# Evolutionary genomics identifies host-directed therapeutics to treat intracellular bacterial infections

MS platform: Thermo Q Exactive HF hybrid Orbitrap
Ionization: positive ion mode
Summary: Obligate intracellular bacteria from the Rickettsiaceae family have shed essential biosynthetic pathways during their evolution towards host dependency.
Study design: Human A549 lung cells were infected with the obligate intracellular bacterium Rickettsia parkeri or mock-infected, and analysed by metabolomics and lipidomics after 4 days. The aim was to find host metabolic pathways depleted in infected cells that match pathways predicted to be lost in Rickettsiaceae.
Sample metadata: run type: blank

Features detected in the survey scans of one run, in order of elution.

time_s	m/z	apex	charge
741	231.1786	1.6e5	-
741	646.5768	1.4e5	-
741	481.4402	1.3e5	-
741	394.2337	1.1e5	-
741	692.6186	1.1e5	-
741	344.2661	9.0e4	-
741	273.2537	8.9e4	-
741	736.0626	8.7e4	-
741	285.1309	8.3e4	-
742	433.2548	1.6e5	-
742	256.2635	1.4e5	-
742	415.2116	1.1e5	-
742	746.5631	1.1e5	-
742	523.5277	8.5e4	-
742	436.3991	8.5e4	-
742	663.5755	4.1e5	-
742	660.5567	2.4e5	1
742	312.2169	2.2e5	-
742	481.2841	1.8e5	-
742	516.4272	1.6e5	-
742	340.2931	1.5e5	-
742	583.5131	1.4e5	-
742	427.3170	1.0e5	-
742	523.4745	9.3e4	-
742	455.3880	9.0e4	-
742	316.2348	8.1e4	-
742	605.5498	3.4e5	-
742	541.4509	1.9e5	-
742	576.5072	1.7e5	-
742	664.9465	1.3e5	-
742	632.5666	8.8e4	-
743	327.0081	5.8e5	-
743	419.3517	2.4e5	-
743	732.5498	1.0e5	-
743	590.5517	1.0e5	-
743	542.4263	8.1e4	-
744	488.4073	5.1e5	-
744	515.4247	4.9e5	-
744	266.2438	2.3e5	-
744	779.5933	2.1e5	-
744	642.5948	1.5e5	-
744	473.3743	1.3e5	-
744	581.5506	1.2e5	-
744	381.3001	1.0e5	-
744	496.4210	4.8e5	-
744	503.4242	1.3e5	-
744	645.5446	8.4e4	-
744	694.4962	7.7e4	-
745	501.4090	5.0e5	-
745	614.5637	1.9e5	-
745	514.4956	7.7e4	-
745	404.2645	1.7e5	-
745	384.3473	1.1e5	-
745	364.2844	2.3e5	-
745	331.2033	1.4e5	-
745	279.2319	1.1e5	-
745	415.2117	1.1e5	-
746	301.7928	2.3e5	-
746	374.3630	1.0e5	-
746	310.3106	7.9e4	-
746	662.9485	2.9e5	-
746	472.4116	2.4e5	-
746	659.5139	1.2e5	-
746	551.5061	8.4e4	-
746	398.3266	8.4e4	-
746	1390.1799	8.1e4	-
747	479.3928	4.3e5	-
747	476.3224	3.3e5	-
747	576.4181	2.4e5	-
747	237.2326	2.3e5	-
747	483.4082	2.3e5	-
747	357.2413	1.7e5	-
747	663.5224	1.5e5	-
747	300.2019	1.4e5	-
747	665.5911	4.9e5	-
747	341.3051	3.9e5	-
747	585.5286	3.3e5	-
747	267.1955	1.4e5	-
747	795.5884	1.2e5	-
747	563.4671	1.1e5	-
747	596.5683	1.1e5	-
747	627.5366	9.7e4	-
747	738.0590	9.7e4	-
747	862.7843	9.4e4	-
747	373.1836	8.7e4	-
747	824.7671	7.7e4	-
748	475.4148	5.6e5	1
748	672.5266	2.1e5	-
748	325.2487	1.8e5	-
748	442.3528	1.6e5	-
748	295.1904	1.2e5	-
748	529.4616	1.1e5	-
748	477.3258	1.1e5	-
748	454.3737	8.1e4	-
748	988.9245	8.0e4	-
748	512.4162	4.9e5	-
748	385.3789	2.5e5	-
748	601.4719	1.3e5	-
748	852.7977	8.5e4	-
749	628.4996	2.2e5	-
749	557.4458	1.5e5	-
749	445.3387	1.4e5	-
749	256.1364	8.8e4	-
749	470.3480	8.7e4	-
749	534.4530	8.6e4	-
749	518.3691	8.4e4	-
749	437.2578	4.4e5	-
749	412.2545	1.9e5	-
749	502.4986	1.3e5	-
749	760.5815	1.1e5	-
749	563.4059	1.1e5	-
749	543.4559	1.1e5	-
749	251.0002	9.9e4	-
749	279.0935	8.3e4	-
750	487.3939	3.1e5	-
750	644.4949	1.9e5	-
750	458.4206	1.7e5	-
750	290.2689	9.9e4	-
750	432.2960	3.7e5	1
750	399.3218	2.2e5	-
750	419.2836	2.1e5	-
750	502.3171	1.4e5	-
750	333.3112	1.2e5	-
750	426.3215	1.0e5	-
750	427.3171	1.0e5	-
750	633.6371	9.5e4	-
750	498.3997	9.1e4	-
750	713.4898	9.0e4	-
750	474.3911	8.5e4	-
750	302.1413	8.2e4	-
750	473.4148	7.8e4	-
751	464.4314	2.0e5	-
751	467.4246	1.5e5	-
751	355.2479	1.5e5	-
751	469.3930	1.4e5	-
751	708.5124	9.7e4	-
751	702.5368	1.5e5	-
751	668.6166	7.8e4	-
752	456.3685	1.5e5	-
752	283.2744	8.0e4	-
752	463.3099	2.2e5	-
752	513.4195	1.8e5	-
752	585.4770	1.2e5	-
752	550.5111	4.1e5	-
752	443.3350	8.8e4	-
752	405.2999	8.2e4	-
752	428.3374	7.9e4	-
753	570.4579	5.7e5	-
753	368.2282	4.2e5	-
753	529.4402	2.8e5	-
753	401.3011	2.0e5	-
753	522.4734	1.6e5	-
753	648.5919	1.2e5	-
753	736.0622	1.0e5	-
753	516.3327	8.8e4	-
753	378.3004	1.8e5	-
753	238.2126	1.3e5	-
753	337.2371	8.8e4	-
753	350.2071	8.5e4	-
754	315.2313	5.3e5	1
754	343.2625	4.6e5	1
754	452.3949	4.1e5	-
754	450.4156	1.4e5	-
754	226.2121	1.0e5	-
754	480.3946	8.0e4	-
754	1220.1827	1.5e5	1
754	357.1472	9.9e4	-
754	408.1559	9.1e4	-
754	357.3000	8.9e4	-
755	229.1091	2.2e5	-
755	615.4879	1.7e5	-
755	253.1547	1.2e5	-
755	240.2281	1.1e5	-
755	426.3216	8.7e4	-
755	295.2268	8.5e4	-
755	919.8507	8.4e4	-
755	958.8805	8.3e4	-
755	527.4352	2.6e5	-
755	330.2503	1.4e5	-
755	599.5811	1.2e5	-
755	498.3999	8.1e4	-
755	478.4468	1.7e5	-
755	313.1926	1.3e5	-
755	716.5529	9.6e4	-
756	604.5670	2.0e5	-
756	629.5034	9.6e4	-
756	673.5297	9.1e4	-
756	523.4753	8.8e4	-
756	579.5319	8.4e4	-
756	374.2539	1.6e5	-
756	648.5576	1.6e5	-
756	443.3357	9.5e4	-
756	562.5194	7.7e4	-
757	661.9526	1.5e5	-
757	301.7870	1.3e5	-
757	408.2958	8.8e4	-
757	986.9110	8.2e4	-
757	394.2802	1.4e5	-
757	277.1799	1.3e5	-
757	494.4419	1.3e5	-
